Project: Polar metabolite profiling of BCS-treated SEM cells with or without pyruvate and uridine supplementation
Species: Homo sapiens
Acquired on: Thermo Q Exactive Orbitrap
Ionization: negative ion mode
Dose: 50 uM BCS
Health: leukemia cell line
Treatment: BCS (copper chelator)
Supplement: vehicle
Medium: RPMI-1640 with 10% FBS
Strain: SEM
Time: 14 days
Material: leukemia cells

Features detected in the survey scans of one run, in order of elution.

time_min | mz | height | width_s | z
2.99 | 366.970 | 7.8e5 | 20 | -
2.99 | 100.040 | 7.1e5 | 11 | -
2.99 | 120.009 | 3.7e5 | 76 | -
2.99 | 87.009 | 3.5e5 | 15 | -
2.99 | 149.994 | 3.1e5 | 76 | -
2.99 | 76.970 | 2.3e5 | 46 | -
2.99 | 179.003 | 2.0e5 | 23 | -
2.99 | 98.025 | 1.7e5 | 24 | -
2.99 | 148.946 | 1.4e5 | 9 | -
2.99 | 122.033 | 1.4e5 | 29 | -
2.99 | 262.974 | 9.0e4 | 21 | -
2.99 | 123.902 | 6.6e4 | 8 | -
2.99 | 166.044 | 6.2e4 | 14 | -
3.01 | 353.049 | 7.6e5 | 14 | 1
3.02 | 180.996 | 3.3e5 | 56 | -
3.02 | 116.035 | 1.9e5 | 17 | -
3.02 | 178.926 | 1.5e5 | 5 | -
3.02 | 95.980 | 1.3e5 | 80 | -
3.02 | 138.990 | 8.5e4 | 14 | -
3.02 | 89.027 | 7.6e4 | 21 | -
3.02 | 371.017 | 7.5e4 | 15 | 1
3.02 | 339.030 | 7.0e4 | 15 | 1
3.02 | 152.035 | 6.7e4 | 6 | -
3.02 | 340.104 | 5.9e4 | 12 | -
3.02 | 132.986 | 5.8e4 | 9 | -
3.04 | 178.984 | 5.2e5 | 43 | -
3.04 | 179.989 | 3.9e5 | 68 | -
3.04 | 533.991 | 3.2e5 | 13 | 1
3.04 | 148.988 | 3.1e5 | 15 | -
3.04 | 179.055 | 2.3e5 | 28 | -
3.04 | 415.007 | 2.3e5 | 19 | -
3.04 | 442.932 | 1.9e5 | 25 | -
3.04 | 199.982 | 1.9e5 | 17 | -
3.04 | 366.351 | 1.2e5 | 5 | -
3.04 | 368.966 | 9.9e4 | 14 | -
3.04 | 145.123 | 7.1e4 | 23 | -
3.04 | 243.160 | 7.0e4 | 13 | -
3.04 | 431.030 | 6.8e4 | 12 | -
3.04 | 518.931 | 6.2e4 | 9 | -
3.04 | 200.002 | 6.0e4 | 14 | -
